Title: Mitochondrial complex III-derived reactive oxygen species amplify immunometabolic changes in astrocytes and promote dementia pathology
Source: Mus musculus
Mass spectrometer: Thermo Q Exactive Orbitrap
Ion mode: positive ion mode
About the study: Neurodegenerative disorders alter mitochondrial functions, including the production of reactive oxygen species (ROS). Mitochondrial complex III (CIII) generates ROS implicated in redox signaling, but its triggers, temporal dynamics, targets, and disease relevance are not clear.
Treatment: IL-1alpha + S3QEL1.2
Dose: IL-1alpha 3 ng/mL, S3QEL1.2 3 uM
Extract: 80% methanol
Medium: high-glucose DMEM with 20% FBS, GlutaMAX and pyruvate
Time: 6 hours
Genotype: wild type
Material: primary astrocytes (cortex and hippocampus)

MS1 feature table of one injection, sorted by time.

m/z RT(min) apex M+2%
128.953 7.12 1.1e5 -
192.065 7.12 7.8e4 -
247.003 7.12 7.0e4 -
362.046 7.12 4.8e4 -
142.050 7.12 4.6e4 -
192.102 7.12 4.5e4 -
158.040 7.12 3.4e4 -
368.055 7.12 3.2e4 -
264.081 7.14 4.0e5 -
373.181 7.14 3.9e5 -
283.113 7.14 1.6e5 -
257.147 7.14 1.6e5 -
318.077 7.14 1.4e5 -
324.090 7.14 1.2e5 -
184.097 7.14 1.1e5 -
213.142 7.14 7.2e4 -
302.108 7.14 5.8e4 -
241.103 7.14 4.7e4 -
210.095 7.14 4.5e4 -
221.115 7.14 4.2e4 -
223.041 7.14 3.7e4 -
536.164 7.14 3.5e4 -
336.125 7.14 3.3e4 -
80.948 7.14 3.2e4 -
231.124 7.14 3.1e4 -
202.107 7.16 2.7e5 -
395.163 7.16 2.3e5 8
197.000 7.16 2.0e5 -
176.131 7.16 6.8e4 -
128.107 7.16 6.5e4 -
461.197 7.16 4.8e4 -
124.075 7.16 4.6e4 -
346.073 7.16 4.5e4 -
812.610 7.16 3.2e4 -
221.092 7.16 3.1e4 -
118.083 7.18 4.0e5 -
332.096 7.18 1.8e5 -
258.074 7.18 1.6e5 -
108.068 7.18 6.1e4 -
362.058 7.18 6.0e4 -
94.032 7.18 5.5e4 -
84.057 7.18 4.9e4 -
229.227 7.18 4.9e4 -
216.058 7.18 4.4e4 -
129.066 7.18 4.2e4 -
238.071 7.18 3.9e4 -
155.081 7.18 3.9e4 -
164.143 7.18 3.8e4 -
156.102 7.18 3.7e4 -
115.050 7.18 3.6e4 -
228.232 7.18 3.4e4 -
269.087 7.20 4.4e5 -
548.240 7.20 6.7e4 -
375.179 7.20 6.5e4 -
280.055 7.20 5.2e4 -
471.155 7.20 3.3e4 -
131.081 7.20 3.3e4 -
172.152 7.22 5.3e4 -
327.140 7.24 9.6e4 -
239.111 7.24 6.4e4 -
146.092 7.24 5.8e4 -
731.604 7.24 4.3e4 -
155.118 7.24 4.1e4 -
82.065 7.24 4.0e4 -
351.213 7.24 3.5e4 -
613.300 7.24 3.5e4 -
460.223 7.26 3.0e5 -
220.069 7.26 1.2e5 -
274.113 7.26 9.3e4 -
113.071 7.26 4.7e4 -
217.129 7.26 4.6e4 -
151.086 7.26 4.3e4 -
136.112 7.26 4.2e4 -
138.066 7.28 2.9e5 -
132.110 7.28 2.7e5 -
293.074 7.28 1.4e5 -
132.087 7.28 1.3e5 -
700.418 7.28 1.2e5 -
278.102 7.28 9.3e4 -
132.062 7.28 8.8e4 -
80.049 7.28 8.8e4 -
592.307 7.28 6.2e4 -
542.226 7.28 5.6e4 -
368.171 7.28 5.1e4 -
289.069 7.28 5.0e4 -
140.107 7.28 4.6e4 -
498.250 7.28 4.5e4 -
350.713 7.28 4.2e4 -
593.304 7.28 3.9e4 -
354.045 7.28 3.9e4 -
744.381 7.28 3.7e4 -
123.040 7.28 3.5e4 -
180.076 7.30 2.7e5 -
236.074 7.30 1.7e5 -
329.142 7.30 1.5e5 -
405.124 7.30 1.4e5 -
199.084 7.30 7.7e4 -
315.056 7.30 6.9e4 -
135.109 7.30 6.6e4 -
177.069 7.30 5.9e4 -
